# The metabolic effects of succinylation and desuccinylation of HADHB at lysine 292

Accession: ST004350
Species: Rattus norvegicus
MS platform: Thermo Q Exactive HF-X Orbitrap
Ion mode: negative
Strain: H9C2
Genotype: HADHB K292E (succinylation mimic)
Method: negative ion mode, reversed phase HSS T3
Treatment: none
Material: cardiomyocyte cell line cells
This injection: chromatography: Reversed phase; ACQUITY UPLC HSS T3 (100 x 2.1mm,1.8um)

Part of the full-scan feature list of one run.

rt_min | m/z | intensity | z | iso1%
1.45 | 612.143 | 8.8e5 | - | -
1.45 | 132.866 | 7.1e5 | - | -
1.45 | 423.092 | 5.9e5 | - | -
1.45 | 267.109 | 5.6e5 | - | -
1.45 | 163.075 | 5.4e5 | - | -
1.45 | 141.091 | 4.3e5 | - | -
1.45 | 185.056 | 4.3e5 | - | -
1.45 | 323.027 | 4.3e5 | - | -
1.46 | 338.048 | 5.3e5 | - | -
1.46 | 97.219 | 5.1e5 | - | -
1.47 | 145.050 | 3.4e6 | - | -
1.47 | 169.061 | 2.0e6 | - | -
1.47 | 234.868 | 1.2e6 | - | -
1.47 | 258.913 | 1.2e6 | - | -
1.47 | 401.112 | 1.1e6 | - | -
1.47 | 108.901 | 8.1e5 | - | -
1.47 | 160.043 | 7.7e5 | - | -
1.47 | 174.946 | 7.4e5 | - | -
1.47 | 238.928 | 6.5e5 | - | -
1.47 | 79.956 | 6.1e5 | - | -
1.47 | 377.032 | 5.9e5 | - | -
1.47 | 633.121 | 5.9e5 | - | -
1.47 | 261.008 | 5.7e5 | - | -
1.47 | 157.013 | 5.7e5 | - | -
1.47 | 358.865 | 4.9e5 | - | -
1.47 | 446.963 | 4.5e5 | - | -
1.49 | 463.112 | 1.7e6 | - | -
1.49 | 178.962 | 1.5e6 | - | -
1.49 | 301.026 | 7.5e5 | - | -
1.49 | 323.008 | 7.2e5 | - | -
1.49 | 200.944 | 6.0e5 | - | -
1.49 | 521.978 | 5.3e5 | - | -
1.49 | 234.998 | 5.2e5 | - | -
1.49 | 208.113 | 5.1e5 | - | -
1.50 | 83.024 | 5.7e6 | - | -
1.50 | 87.044 | 1.4e6 | - | -
1.50 | 197.042 | 1.2e6 | - | -
1.50 | 485.092 | 1.0e6 | - | -
1.50 | 172.998 | 6.7e5 | - | -
1.50 | 157.061 | 6.3e5 | - | -
1.50 | 262.018 | 5.4e5 | - | -
1.50 | 315.003 | 4.9e5 | - | -
1.50 | 238.911 | 4.8e5 | - | -
1.50 | 522.953 | 4.7e5 | - | -
1.50 | 380.933 | 4.4e5 | - | -
1.51 | 266.089 | 2.5e6 | - | -
1.51 | 260.976 | 2.3e6 | - | -
1.51 | 356.121 | 5.6e5 | - | -
1.51 | 403.107 | 5.0e5 | - | -
1.52 | 215.982 | 1.9e6 | - | -
1.52 | 376.118 | 1.5e6 | - | -
1.52 | 96.982 | 7.0e5 | - | -
1.52 | 329.083 | 5.9e5 | - | -
1.52 | 216.087 | 5.5e5 | - | -
1.52 | 183.004 | 5.2e5 | - | -
1.52 | 310.485 | 4.9e5 | - | -
1.52 | 296.869 | 4.7e5 | - | -
1.53 | 364.067 | 4.1e6 | - | -
1.53 | 305.023 | 1.7e6 | - | -
1.53 | 387.026 | 6.6e5 | - | -
1.53 | 144.029 | 6.4e5 | - | -
1.53 | 158.126 | 5.3e5 | - | -
1.55 | 252.490 | 4.3e6 | - | -
1.55 | 142.019 | 2.5e6 | - | -
1.55 | 298.930 | 1.7e6 | - | -
1.55 | 327.934 | 1.0e6 | - | -
1.55 | 507.991 | 7.0e5 | - | -
1.56 | 217.002 | 7.1e5 | - | -
1.56 | 401.014 | 5.5e5 | - | -
1.56 | 112.941 | 5.1e5 | - | -
1.57 | 151.042 | 3.5e6 | - | -
1.57 | 282.957 | 1.8e6 | - | -
1.57 | 121.038 | 6.8e5 | - | -
1.57 | 528.968 | 5.4e5 | - | -
1.57 | 621.974 | 5.2e5 | - | -
1.57 | 180.989 | 4.8e5 | - | -
1.57 | 96.952 | 4.8e5 | - | -
1.58 | 129.091 | 1.0e6 | - | -
1.58 | 86.024 | 1.0e6 | - | -
1.58 | 89.995 | 9.9e5 | - | -
1.58 | 324.960 | 7.2e5 | - | -
1.58 | 82.029 | 5.2e5 | - | -
1.58 | 297.944 | 5.0e5 | - | -
1.58 | 463.998 | 4.5e5 | - | -
1.58 | 184.886 | 4.4e5 | - | -
1.60 | 223.018 | 4.0e6 | - | -
1.60 | 231.044 | 7.7e5 | - | -
1.60 | 280.979 | 7.5e5 | - | -
1.60 | 284.453 | 6.2e5 | - | -
1.60 | 143.020 | 5.9e5 | - | -
1.60 | 282.456 | 4.9e5 | - | -
1.60 | 179.975 | 4.8e5 | - | -
1.61 | 454.801 | 5.2e5 | - | -
1.61 | 97.219 | 5.0e5 | - | -
1.61 | 162.892 | 4.3e5 | - | -
1.62 | 177.040 | 5.6e5 | - | -
1.62 | 194.037 | 5.4e5 | - | -
1.62 | 110.984 | 5.3e5 | - | -
1.62 | 191.055 | 4.3e5 | - | -
1.62 | 157.061 | 4.2e5 | - | -
